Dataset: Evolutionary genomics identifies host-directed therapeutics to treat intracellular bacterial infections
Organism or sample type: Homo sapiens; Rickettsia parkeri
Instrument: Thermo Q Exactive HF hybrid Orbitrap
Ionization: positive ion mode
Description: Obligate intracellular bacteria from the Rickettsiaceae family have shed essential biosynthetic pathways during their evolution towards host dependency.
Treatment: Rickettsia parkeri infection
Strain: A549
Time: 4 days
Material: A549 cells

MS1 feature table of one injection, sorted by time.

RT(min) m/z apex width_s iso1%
4.52 549.4880 5.3e6 6 55
4.52 694.5304 1.7e6 3 -
4.53 1484.0680 9.3e6 6 85
4.53 1394.0777 4.8e6 2 47
4.53 823.5471 2.2e6 2 -
4.54 676.5269 7.7e6 3 43
4.54 738.5282 3.8e6 4 -
4.55 816.5746 6.4e6 6 46
4.55 1465.0272 3.8e6 6 82
4.55 1561.1001 2.1e6 3 -
4.55 1419.0890 1.1e7 3 77
4.55 762.5127 7.6e6 8 37
4.55 721.5860 3.9e6 4 -
4.55 788.5917 3.8e6 9 -
4.55 864.5603 1.9e6 3 -
4.55 363.2886 1.3e6 3 -
4.56 1566.0655 2.3e6 10 -
4.57 662.4753 7.3e6 5 48
4.57 1472.0664 2.0e6 6 -
4.57 1541.0621 1.8e6 9 -
4.57 365.2618 1.6e6 7 -
4.57 722.5901 2.6e6 4 -
4.57 365.0104 1.9e6 3 -
4.58 752.5195 1.0e7 10 47
4.58 1490.0372 6.4e6 4 96
4.58 831.6584 2.5e6 9 67
4.58 1530.0810 2.2e6 9 -
4.58 730.2394 1.6e6 3 -
4.58 365.0233 1.5e6 2 -
4.59 1341.9006 6.5e6 4 -
4.59 730.1960 5.0e6 6 -
4.59 662.5111 3.7e6 4 55
4.59 1477.0464 3.3e6 3 91
4.59 732.6651 2.5e6 9 -
4.59 1592.0828 1.8e6 10 -
4.59 1452.0332 1.2e6 5 -
4.60 764.5429 8.4e6 7 50
4.60 729.4005 4.3e6 5 67
4.60 817.6431 2.7e6 9 -
4.60 730.2236 2.6e6 5 -
4.60 1340.8968 4.6e6 4 127
4.60 713.4947 3.6e6 4 -
4.60 1342.4005 2.8e6 3 -
4.60 747.5156 2.2e6 4 -
4.60 698.5570 2.0e6 2 -
4.60 789.5947 2.0e6 7 -
4.60 1442.0184 1.6e6 3 -
4.61 1422.0527 5.4e6 4 119
4.61 856.5843 2.7e6 9 -
4.62 702.5429 2.5e6 12 -
4.62 1408.0393 1.8e6 2 -
4.62 1560.0978 1.2e6 4 -
4.63 712.4913 7.3e6 4 -
4.63 890.5752 5.3e6 3 45
4.63 792.5545 1.9e6 7 -
4.63 636.4965 1.9e6 4 -
4.63 824.5441 1.8e6 4 -
4.63 814.6020 1.5e6 3 -
4.63 715.5760 4.1e6 4 43
4.63 520.5086 1.6e6 4 -
4.63 886.5502 1.5e6 3 -
4.64 736.5842 7.9e6 4 52
4.64 301.7875 4.8e6 7 -
4.64 714.5033 1.3e6 3 -
4.65 731.1707 1.8e6 4 -
4.65 719.5710 5.9e6 3 52
4.65 1418.0208 5.3e6 3 90
4.65 301.7976 5.1e6 4 -
4.65 1516.0583 2.5e6 8 92
4.65 842.5903 2.4e6 9 65
4.65 1392.0044 1.8e6 3 -
4.65 784.5794 1.5e6 3 -
4.66 731.6603 4.5e6 8 -
4.66 1479.0586 2.6e6 5 -
4.66 725.0542 1.8e6 9 -
4.66 1561.1006 1.6e6 6 -
4.66 729.4336 1.1e6 4 -
4.67 1394.0585 3.5e6 3 76
4.67 750.5360 2.1e6 5 -
4.67 810.6011 2.0e6 5 -
4.67 811.6029 2.0e6 3 -
4.67 1433.1032 1.2e6 2 -
4.68 787.5311 5.8e6 12 -
4.68 866.5885 4.4e6 7 60
4.68 853.5628 3.4e6 5 -
4.68 819.5741 2.2e6 5 -
4.68 730.2033 2.2e6 3 -
4.68 836.5417 1.5e6 9 -
4.68 760.5561 1.4e6 3 -
4.68 766.5601 9.7e6 5 39
4.68 1468.0363 6.7e6 4 87
4.68 1420.0710 2.6e6 8 -
4.68 1480.0643 2.4e6 5 -
4.69 1536.0998 8.4e6 8 119
4.69 749.5336 4.0e6 5 -
4.69 313.2734 3.1e6 4 -
4.69 818.5708 2.6e6 6 -
4.69 1499.0872 1.8e6 4 -
4.69 1456.0376 1.1e6 3 -
4.70 852.5595 7.7e6 4 -
4.70 1494.0600 3.7e6 7 79
4.70 788.5270 2.6e6 10 52
4.70 1567.0777 1.5e6 4 -
4.70 854.5661 1.5e6 3 -
4.71 728.5228 1.5e6 6 -
4.71 928.5907 3.9e6 6 -
4.71 757.7350 2.1e6 3 -
4.71 748.5478 1.3e6 3 -
4.72 790.5732 6.0e6 6 56
4.72 778.5355 5.4e6 7 49
4.72 1563.1202 4.9e6 6 -
4.72 814.5716 1.1e6 3 -
4.72 768.5167 1.0e6 3 -
4.73 712.5276 1.7e6 5 43
4.73 651.5352 1.3e6 4 -
4.73 762.6003 1.2e6 6 -
4.73 802.6007 9.1e5 5 -
4.73 1444.0414 3.4e6 3 84
4.73 814.6073 3.1e6 6 42
4.73 547.4721 1.7e6 5 -
4.73 845.5534 1.6e6 3 -
4.73 720.4969 1.6e6 4 -
4.73 392.2277 1.5e6 9 -
4.73 843.6588 1.1e6 3 -
4.74 1562.1174 6.6e6 4 -
4.74 748.5122 5.4e6 8 -
4.74 1041.7049 1.5e6 3 -
4.74 774.5660 1.2e6 7 -
4.74 548.4756 9.9e5 2 -
4.74 1544.0778 7.9e5 3 -
4.75 1531.0943 5.0e6 5 86
4.75 678.5429 4.9e6 5 43
4.75 1505.0772 2.7e6 9 108
4.75 1525.1055 2.4e6 7 -
4.75 916.5910 2.1e6 7 -
4.75 778.5725 1.2e6 2 -
4.75 816.6482 1.1e6 5 -
4.76 834.5889 5.5e6 7 -
4.76 728.5588 2.1e6 7 -
4.76 1589.1323 1.3e6 4 -
4.76 729.5273 8.8e5 2 -
4.76 775.5488 1.0e7 6 54
4.76 1024.6777 8.7e6 4 58
4.76 887.5648 4.2e6 6 30
4.76 871.5697 2.2e6 4 79
4.77 627.5350 6.1e6 6 44
4.77 691.5751 4.9e6 4 37
4.77 882.6001 3.2e6 4 56
4.77 611.5401 1.4e6 4 -
4.77 889.6013 1.4e6 3 -
4.77 907.6019 1.2e6 6 -
4.77 797.5305 1.1e6 4 -
4.77 1552.1191 8.3e5 4 -
4.78 764.5587 7.5e6 5 52
4.78 662.5121 4.4e6 4 56
4.78 348.2013 1.8e6 7 -
4.78 819.6635 8.4e5 3 -
4.78 1463.0866 3.2e6 4 68
4.78 676.5281 2.9e6 2 35
4.78 1524.1019 2.3e6 8 -
4.78 1520.0932 2.1e6 3 -
4.78 716.5160 2.1e6 3 -
4.78 1541.1258 1.7e6 4 -
4.78 1484.1003 8.0e5 2 -
4.79 1526.1159 2.9e6 5 86
4.79 734.5698 2.3e6 4 -
4.79 1493.0787 1.7e6 4 -
4.79 520.5090 1.4e6 8 -
4.79 1519.0913 1.3e6 2 -
4.80 759.5915 6.3e6 3 73
4.80 1436.0724 3.2e6 3 91
4.80 888.5987 2.1e6 4 -
4.80 1557.1090 1.6e6 4 -
4.80 696.4964 1.6e6 2 -
4.80 1551.1194 1.4e6 4 -
4.80 1538.1157 9.7e6 5 73
4.80 570.5474 5.2e6 3 39
4.80 1446.0919 4.6e6 6 -
4.80 774.5286 3.4e6 4 -
4.80 746.5135 3.2e6 4 -
4.80 1497.1060 1.7e6 5 122
4.80 1471.0748 1.7e6 4 -
4.80 776.5857 1.3e6 3 -
4.80 1522.1057 1.0e6 3 -
4.80 365.3048 8.0e5 3 -
4.81 856.5858 5.3e6 4 48
4.81 812.5427 4.9e6 3 47
4.81 1472.1033 4.1e6 3 62
4.81 736.5846 2.3e6 4 -
4.81 693.5519 2.1e6 5 -
4.81 749.5173 2.0e6 3 -
4.81 1478.1067 1.8e6 4 106
4.82 1421.1056 9.7e6 2 80
4.82 1417.0841 2.3e6 9 -
4.82 1441.0737 1.9e6 2 -
4.83 725.5550 5.6e6 6 53
4.83 602.5228 4.4e6 12 43
4.83 698.3923 2.4e6 4 -
4.84 861.5497 9.4e6 5 53
4.84 703.2390 8.5e6 5 54
4.84 1393.1136 6.4e6 4 96
4.84 685.5623 2.3e6 4 -
4.85 1564.1183 9.1e6 5 97
4.85 703.8949 6.8e6 3 48
4.85 702.5002 6.0e6 3 -
4.85 351.5406 1.4e6 3 -
4.85 929.5947 4.0e6 5 -
4.85 708.8174 2.8e6 4 -
4.85 703.8566 2.0e6 4 -
4.86 703.9322 5.3e6 4 -
4.86 703.2790 2.5e6 2 -
4.86 520.5089 1.9e6 6 -
4.87 1419.1261 4.3e6 5 71
4.87 696.4970 3.2e6 4 47
4.88 1590.1330 5.8e6 3 60
4.88 928.5917 5.8e6 6 -
4.88 720.5159 2.6e6 7 -
4.88 818.5896 4.9e6 8 53
4.88 1467.1000 2.5e6 5 -
4.88 676.5284 2.4e6 4 -
4.89 1562.1142 3.4e6 3 106
4.90 1471.0789 3.2e6 3 -
4.90 664.4915 2.6e6 3 -
4.90 1437.0676 2.3e6 4 -
4.91 1472.1003 4.7e6 6 -
4.91 862.6247 3.2e6 3 58
4.91 889.5710 2.6e6 2 -
4.91 793.6419 1.9e6 3 -
4.91 690.5091 1.6e6 3 -
4.92 301.7965 7.1e6 10 -
4.92 577.5195 6.1e6 4 36
4.92 706.4447 5.4e6 3 -
4.92 1470.0676 5.2e6 3 -
4.92 1543.0776 5.1e6 3 77
4.92 930.6052 4.6e6 5 -
4.92 1593.0949 4.3e6 2 43
4.92 720.5460 2.3e6 3 -
4.93 706.1781 4.8e6 3 -
4.93 807.6596 2.6e6 2 -
4.93 353.0232 2.0e6 2 -
4.93 707.5986 6.4e6 4 -
4.93 1470.0871 4.0e6 4 -
4.93 1420.0710 3.9e6 2 89
4.93 1496.1022 3.9e6 3 92
4.93 1526.1185 3.0e6 3 -
4.93 1436.0669 2.9e6 3 -
4.93 353.0108 2.7e6 3 -
4.94 728.5201 6.4e6 3 66
4.94 353.2615 2.1e6 3 -
4.95 764.5922 8.4e6 3 61
4.95 706.8778 7.9e6 3 47
4.95 1396.0750 6.3e6 2 89
4.95 702.5427 8.9e6 3 43
4.95 1477.1026 7.9e6 6 -
4.95 1473.1060 4.5e6 6 98
4.95 754.5353 4.3e6 7 -
4.95 740.5214 4.3e6 3 51
4.95 728.5585 4.2e6 3 -
4.95 1435.1172 3.8e6 2 -
4.95 1527.1196 2.7e6 3 -
4.96 1564.1303 9.9e6 5 98
4.96 722.5107 6.6e6 2 53
4.96 776.5837 4.1e6 3 -
4.96 858.6004 3.7e6 8 -
4.96 747.5652 3.3e6 3 -
4.96 820.5851 3.2e6 6 -
4.96 1522.1212 2.7e6 2 -
4.96 1446.0842 2.6e6 4 -
4.97 1476.0999 9.2e6 6 -
4.97 1502.1168 4.9e6 6 -
4.98 733.4952 7.8e6 6 -
4.98 732.1693 5.7e6 2 107
4.98 733.6556 4.7e6 6 -
4.98 1478.1075 4.6e6 4 -
4.98 727.0490 3.8e6 5 -
4.99 733.2071 4.5e6 3 -
5.00 1448.1038 9.1e6 6 106
5.00 790.6088 7.3e6 3 -
5.00 369.3514 4.8e6 5 -
5.00 1464.3150 4.3e6 3 -
5.00 366.0318 4.2e6 3 59
5.00 734.4824 2.7e6 4 -
5.00 366.0176 5.7e6 3 39
5.00 366.2685 5.4e6 3 -
5.00 1503.1223 4.6e6 5 -
5.00 1475.1220 4.4e6 7 -
5.00 366.2827 3.5e6 3 -
5.01 732.2538 2.6e6 4 -
5.02 732.4549 9.1e6 6 47
5.02 628.5380 7.6e6 6 -
5.02 733.9121 4.3e6 3 -
5.02 732.6959 3.5e6 5 -
5.02 732.2396 3.7e6 5 -
5.02 731.4466 3.0e6 4 -
5.03 863.5627 3.6e6 8 62
5.03 819.6564 2.7e6 4 -
5.04 732.2116 5.7e6 4 55
5.04 858.5985 2.8e6 5 -
5.05 1524.1327 4.2e6 5 83
5.05 918.6057 2.5e6 3 -
5.05 930.6080 3.6e6 4 55
5.06 702.5424 5.3e6 3 -
5.06 758.6735 3.8e6 3 -
5.06 604.5375 3.5e6 7 -
5.07 1463.1502 6.3e6 4 -
5.07 758.9380 4.3e6 4 -
5.07 510.4887 2.7e6 3 -
5.07 758.9036 1.8e6 2 -
5.07 714.5066 6.8e6 5 48
5.07 1508.0967 3.3e6 12 -
5.08 1544.0869 5.6e6 3 94
5.08 732.6742 3.7e6 5 52
5.08 1570.1042 3.2e6 6 118
5.08 372.5226 2.3e6 7 -
5.08 715.5465 1.8e6 2 -
5.09 1481.0773 9.3e6 5 67
5.09 1437.1360 7.7e6 5 96
5.09 757.3685 4.3e6 6 58
5.09 776.5426 2.8e6 5 -
5.09 372.7735 2.2e6 6 -
5.09 1498.0804 1.6e6 3 -
5.10 759.7506 3.8e6 6 55
5.10 366.2697 1.9e6 3 -
5.10 372.7850 1.4e6 2 -
5.10 1454.0534 1.0e7 3 81
5.10 733.6781 8.1e6 5 -
5.10 731.4133 6.0e6 3 -
5.10 732.8974 5.7e6 3 -
5.10 366.0305 2.1e6 3 -
5.10 838.5590 2.1e6 5 -
5.11 732.9353 5.2e6 5 -
5.11 733.4579 3.1e6 3 -
5.11 732.2321 2.8e6 3 -
5.11 732.4302 2.1e6 2 -
5.12 1452.0995 4.6e6 3 82
5.12 664.4908 3.1e6 5 -
5.13 1494.0699 1.0e7 4 -
5.13 738.1233 3.1e6 2 -
5.13 744.5521 2.0e6 3 -
5.14 1480.0729 4.8e6 7 -
5.14 1472.0815 4.6e6 3 60
5.14 826.5590 4.2e6 3 -
5.14 875.5625 2.2e6 3 -
5.14 372.5345 2.0e6 6 -
5.15 860.6937 1.7e6 3 -
5.15 892.5909 9.9e6 5 52
5.15 615.5347 3.3e6 2 -
5.15 682.5621 2.6e6 4 -
5.16 1548.1122 8.8e6 5 77
5.16 1494.1267 3.7e6 3 -
5.16 1462.1202 3.5e6 3 77
5.16 520.5087 2.7e6 8 -
5.16 889.5788 2.0e6 4 -
5.16 672.4955 1.8e6 5 -
5.16 707.5411 1.8e6 5 -
5.17 758.1868 7.9e6 3 61
5.17 1499.1083 6.4e6 2 -
5.17 780.5510 4.7e6 5 -
5.17 1506.0948 3.8e6 4 91
5.17 752.7669 3.1e6 5 -
5.17 759.9402 3.0e6 5 -
5.17 764.4393 2.8e6 6 -
5.17 1500.1308 6.7e6 3 66
5.17 780.5903 4.5e6 8 59
5.17 859.6897 2.6e6 6 -
5.17 454.4616 2.0e6 3 -
5.18 536.5036 4.4e6 4 46
5.18 758.9020 3.0e6 5 -
5.18 1422.0587 2.7e6 5 -
5.18 518.4930 2.7e6 3 -
5.19 1546.1005 1.1e7 5 90
5.19 1574.1399 4.3e6 5 59
5.19 1529.1476 2.8e6 8 -
5.19 702.5422 2.3e6 4 -
5.19 379.2770 1.9e6 4 -
5.19 759.7561 4.9e6 4 39
5.20 918.6068 2.2e6 9 -
5.20 858.6019 1.5e6 3 -
5.21 710.5127 5.1e6 4 -
5.21 724.5271 4.4e6 4 68
5.21 549.4876 4.2e6 4 45
5.21 1572.1199 2.8e6 4 130
5.22 706.5374 3.8e6 10 -
5.22 919.6098 2.2e6 4 -
5.22 1430.0300 3.4e6 2 91
5.22 842.6318 2.4e6 3 -
5.22 1422.0856 2.2e6 2 -
5.22 733.5181 1.8e6 3 -
5.23 1478.1345 9.3e6 12 73
5.23 1473.0724 3.0e6 4 -
5.23 1533.1134 2.3e6 2 -
5.23 826.5594 2.0e6 6 -
5.24 1480.0336 4.0e6 3 107
5.24 1555.1533 3.1e6 6 -
5.24 1528.0524 2.6e6 5 77
5.24 913.5804 2.3e6 3 -
5.24 1460.0696 1.4e6 2 -
5.24 575.5035 5.7e6 10 -
5.24 784.1732 2.5e6 3 -
5.24 806.5673 2.2e6 5 -
